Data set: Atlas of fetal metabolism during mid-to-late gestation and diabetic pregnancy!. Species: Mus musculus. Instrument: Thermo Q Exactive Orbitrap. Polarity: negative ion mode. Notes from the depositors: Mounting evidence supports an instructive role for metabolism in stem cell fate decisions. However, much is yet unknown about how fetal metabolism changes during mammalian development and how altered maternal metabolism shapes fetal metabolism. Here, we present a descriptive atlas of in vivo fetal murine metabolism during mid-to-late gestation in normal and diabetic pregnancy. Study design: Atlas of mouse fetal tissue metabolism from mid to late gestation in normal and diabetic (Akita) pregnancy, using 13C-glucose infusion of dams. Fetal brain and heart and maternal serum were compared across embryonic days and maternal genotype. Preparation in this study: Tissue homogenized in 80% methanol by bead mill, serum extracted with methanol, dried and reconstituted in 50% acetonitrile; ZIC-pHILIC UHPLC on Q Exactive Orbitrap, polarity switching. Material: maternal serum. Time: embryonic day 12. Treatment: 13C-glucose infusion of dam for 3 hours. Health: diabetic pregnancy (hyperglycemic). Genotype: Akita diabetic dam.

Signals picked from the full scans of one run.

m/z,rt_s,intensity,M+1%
135.943,830,1.8e4,-
342.863,830,1.8e4,-
280.859,830,1.7e4,-
402.812,830,1.6e4,-
316.868,830,1.4e4,-
358.849,834,3.4e4,-
380.831,834,2.6e4,-
400.824,834,2.3e4,-
298.828,834,1.8e4,-
388.818,834,1.7e4,-
510.874,834,1.4e4,-
94.991,837,2.7e5,-
174.945,837,1.1e5,-
182.898,837,9.6e4,-
182.930,837,6.0e4,-
184.893,837,3.2e4,-
325.183,837,2.1e4,-
340.838,841,2.5e5,-
158.924,841,1.6e5,-
182.935,841,1.2e5,-
182.987,841,8.8e4,-
356.812,841,2.2e4,-
320.861,841,1.8e4,-
460.797,841,1.8e4,-
190.990,841,1.7e4,-
270.007,841,1.7e4,-
378.795,841,1.6e4,-
234.913,841,1.6e4,-
422.830,841,1.4e4,-
362.821,844,8.1e4,-
168.049,844,4.6e4,-
184.933,844,3.8e4,-
384.802,844,2.9e4,-
94.969,844,2.3e4,-
438.815,844,2.2e4,-
551.925,844,2.2e4,-
484.877,844,1.8e4,-
360.825,844,1.6e4,-
182.946,851,2.7e4,-
478.788,851,1.4e4,-
182.995,855,3.0e4,-
236.920,855,2.4e4,-
196.928,859,3.4e4,-
185.027,859,3.3e4,-
182.895,866,7.1e4,-
194.939,866,4.9e4,-
307.994,866,1.5e4,-
94.991,869,3.6e5,-
232.923,869,7.2e4,-
310.901,869,1.4e4,-
408.888,872,2.1e4,-
411.088,872,1.8e4,-
182.937,876,1.1e5,-
343.062,876,2.1e4,-
174.916,876,2.0e4,-
156.953,883,2.6e4,-
94.968,883,2.4e4,-
183.027,886,9.6e4,-
330.912,886,1.5e4,-
94.991,890,4.2e5,-
182.971,890,7.7e4,-
182.979,890,2.6e4,-
312.902,890,2.0e4,-
388.890,890,1.6e4,-
406.901,894,1.8e5,-
184.989,894,3.2e4,-
354.902,894,1.8e4,-
430.817,894,1.6e4,-
173.956,897,6.3e4,14
416.831,897,3.2e4,-
352.895,897,2.6e4,-
328.924,901,2.8e5,18
154.946,901,7.9e4,-
330.858,901,1.8e4,-
258.902,901,1.4e4,-
235.952,904,3.9e4,-
316.881,904,1.6e4,-
392.862,908,7.8e4,-
407.900,908,3.7e4,-
234.931,908,2.1e4,-
372.913,908,1.5e4,-
250.036,911,9.6e4,-
154.958,911,6.0e4,-
330.921,911,2.9e4,-
292.915,911,1.4e4,-
94.991,915,4.7e5,-
250.947,915,3.3e5,-
314.885,915,1.7e5,-
436.825,915,3.0e4,-
430.872,915,2.6e4,-
370.851,915,2.3e4,-
173.969,915,1.4e4,-
172.969,918,2.7e5,-
206.045,918,1.2e5,-
332.895,918,7.1e4,18
174.953,918,4.6e4,-
498.825,918,3.1e4,-
94.969,918,2.5e4,-
95.003,918,2.1e4,-
270.892,918,2.0e4,-
393.861,918,1.7e4,-
232.936,918,1.6e4,-
94.982,918,1.5e4,-
492.860,918,1.4e4,-
414.843,922,7.3e4,24
251.946,922,3.7e4,-
198.948,922,1.8e4,-
252.943,925,2.4e4,-
316.044,925,1.8e4,-
215.046,925,1.5e4,-
154.971,929,2.6e4,-
256.915,929,1.9e4,-
356.865,929,1.6e4,-
315.884,932,3.0e4,-
276.925,932,1.5e4,-
290.028,936,5.1e4,-
272.018,936,3.5e4,-
182.978,936,3.2e4,-
255.918,936,2.6e4,-
176.940,936,2.1e4,-
240.889,936,2.0e4,-
232.948,936,1.7e4,-
536.781,936,1.6e4,-
194.963,939,1.5e4,-
254.918,943,2.3e5,-
392.833,943,1.9e4,-
386.845,943,1.7e4,-
94.991,946,5.3e5,-
336.867,946,6.6e4,17
182.895,946,6.3e4,-
200.940,946,2.6e4,-
354.877,950,1.2e5,-
520.807,950,3.8e4,-
542.788,950,1.8e4,-
280.881,950,1.6e4,-
378.857,950,1.4e4,-
220.886,950,1.4e4,-
260.879,950,1.4e4,-
194.951,953,1.5e5,-
158.942,953,8.5e4,-
294.910,953,6.3e4,-
355.999,953,1.5e4,-
204.912,956,2.4e5,-
224.915,956,9.8e4,-
376.859,956,8.9e4,-
476.816,956,1.9e4,-
114.950,956,1.8e4,-
386.861,956,1.6e4,-
156.950,956,1.6e4,-
94.991,960,5.3e5,-
312.010,960,7.5e4,-
342.872,960,4.1e4,-
460.841,960,4.1e4,-
276.900,960,3.9e4,-
316.892,960,3.5e4,-
320.889,960,3.4e4,-
260.922,960,3.4e4,-
442.830,960,2.8e4,-
420.851,960,2.5e4,-
290.887,960,2.3e4,-
437.824,960,1.7e4,-
244.905,964,1.8e5,-
310.876,964,1.7e5,-
264.907,964,7.2e4,-
234.944,964,5.8e4,-
377.981,964,5.7e4,-
300.915,964,4.9e4,-
323.873,964,4.5e4,21
426.854,964,3.8e4,-
288.895,964,3.5e4,-
355.877,964,3.0e4,-
343.868,964,2.9e4,-
417.974,964,2.4e4,-
365.863,964,2.4e4,-
206.910,964,1.6e4,-
379.856,964,1.5e4,-
350.869,967,1.3e5,-
421.848,967,6.1e4,-
370.871,967,5.7e4,-
388.863,967,5.7e4,-
436.843,967,4.8e4,-
330.879,967,4.4e4,-
448.835,967,4.4e4,-
318.887,967,4.3e4,-
368.866,967,4.3e4,-
335.881,967,3.9e4,-
184.894,967,3.1e4,-
382.864,967,2.5e4,-
454.836,967,2.3e4,-
94.954,967,2.0e4,-
483.945,967,1.8e4,-
532.818,967,1.8e4,-
373.883,971,9.6e4,-
417.860,971,6.8e4,-
320.901,971,5.5e4,-
182.996,971,3.3e4,-
432.856,971,3.1e4,-
406.868,971,2.7e4,-
311.168,971,2.6e4,-
500.822,971,2.4e4,-
